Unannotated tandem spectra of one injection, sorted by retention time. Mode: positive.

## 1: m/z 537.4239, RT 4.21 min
# ProductMz  rel. int.
59.063  136
223.090  8
282.049  24
337.219  5
347.295  5
375.285  5
379.275  5
477.239  10
477.276  10
477.329  37
487.459  10
504.122  25
519.384  10
520.122  13
520.441  7
535.645  6
535.702  9
537.426  1000

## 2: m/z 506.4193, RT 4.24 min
# ProductMz  rel. int.
88.075  14
88.113  517
116.110  15
116.146  39
147.113  16
166.098  13
279.118  23
321.033  27
321.128  37
377.090  85
377.189  122
433.154  20
433.169  13
433.239  27
433.255  54
453.213  29
471.209  48
489.213  61
489.312  188
489.340  45
489.414  41
506.419  1000

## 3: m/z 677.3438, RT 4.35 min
# ProductMz  rel. int.
59.062  56
101.109  19
184.071  32
343.223  15
398.291  35
398.311  13
399.250  22
399.286  26
558.184  15
579.533  84
615.236  33
616.174  110
617.178  1000
617.287  29
617.389  49
617.442  103
617.477  20
619.422  25
641.370  20
659.519  18
660.406  15
677.348  690

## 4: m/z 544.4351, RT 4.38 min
# ProductMz  rel. int.
70.067  14
116.070  89
154.120  8
165.090  328
179.106  8
184.072  16
205.126  17
227.005  12
266.108  9
266.175  8
309.276  22
359.324  9
429.375  97
485.258  8
485.286  8
497.303  11
509.334  54
509.420  11
527.331  13
527.427  9
527.457  15
544.435  1000

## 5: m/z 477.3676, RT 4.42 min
# ProductMz  rel. int.
59.062  238
86.073  12
123.040  5
139.117  5
149.025  8
228.990  7
263.225  6
301.133  7
355.065  9
427.354  10
431.351  7
436.315  19
447.765  7
459.419  7
460.287  68
475.849  10
477.368  1000

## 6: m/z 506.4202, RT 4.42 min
# ProductMz  rel. int.
88.076  21
88.113  443
115.085  11
116.142  38
157.120  25
265.063  23
321.126  13
377.093  37
377.173  14
377.190  78
401.986  14
433.152  12
433.235  25
433.251  44
453.205  18
471.242  18
488.456  26
489.205  24
489.259  10
489.310  146
489.364  18
506.417  1000

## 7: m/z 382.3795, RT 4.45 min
# ProductMz  rel. int.
59.062  546
88.114  23
102.127  118
103.090  6
103.135  70
104.068  48
150.025  8
180.107  12
227.135  9
301.147  90
322.008  16
323.224  55
324.321  94
333.290  17
365.346  23
382.377  1000

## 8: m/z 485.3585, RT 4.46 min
# ProductMz  rel. int.
59.063  26
71.062  6
88.110  8
279.157  24
301.145  6
313.273  6
384.230  11
408.347  7
425.331  37
426.370  18
436.377  15
436.404  7
450.411  27
467.357  26
468.355  14
468.377  12
468.420  35
485.360  1000

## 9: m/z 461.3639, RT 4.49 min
# ProductMz  rel. int.
71.064  265
149.060  207
177.054  349
177.092  32
179.059  226
179.078  32
191.100  67
201.134  69
219.107  107
360.322  184
401.331  194
419.329  99
419.357  753
425.317  50
443.347  1000

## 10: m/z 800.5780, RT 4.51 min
# ProductMz  rel. int.
149.022  8
184.073  156
391.287  9
392.288  36
393.291  22
782.563  810
800.574  1000

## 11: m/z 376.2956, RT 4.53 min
# ProductMz  rel. int.
71.087  23
81.074  16
88.112  30
95.088  15
109.099  13
111.083  19
123.116  15
137.134  27
256.968  26
257.971  14
267.270  86
285.285  23
309.232  27
331.212  13
341.203  23
341.222  20
341.260  24
341.272  22
341.306  406
359.315  210
359.336  34
376.298  1000

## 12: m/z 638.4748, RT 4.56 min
# ProductMz  rel. int.
301.141  132
321.029  21
377.091  27
509.185  26
565.248  18
582.109  15
597.415  26
621.309  1000
638.474  45

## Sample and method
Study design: Aedes albopictus were reared under short-day (diapause-inducing) or long-day (diapause-averting) photoperiod. Eggs were snap-frozen 11 days after oviposition. The study compares metabolomic and lipidomic profiles of diapausing and non-diapausing eggs.
Run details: run type: standard; material: pooled human plasma standard; method: QTOF positive mode
Title: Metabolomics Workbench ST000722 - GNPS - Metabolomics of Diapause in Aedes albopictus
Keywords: Metabolomics Workbench, ST000722, MS analysis
Repository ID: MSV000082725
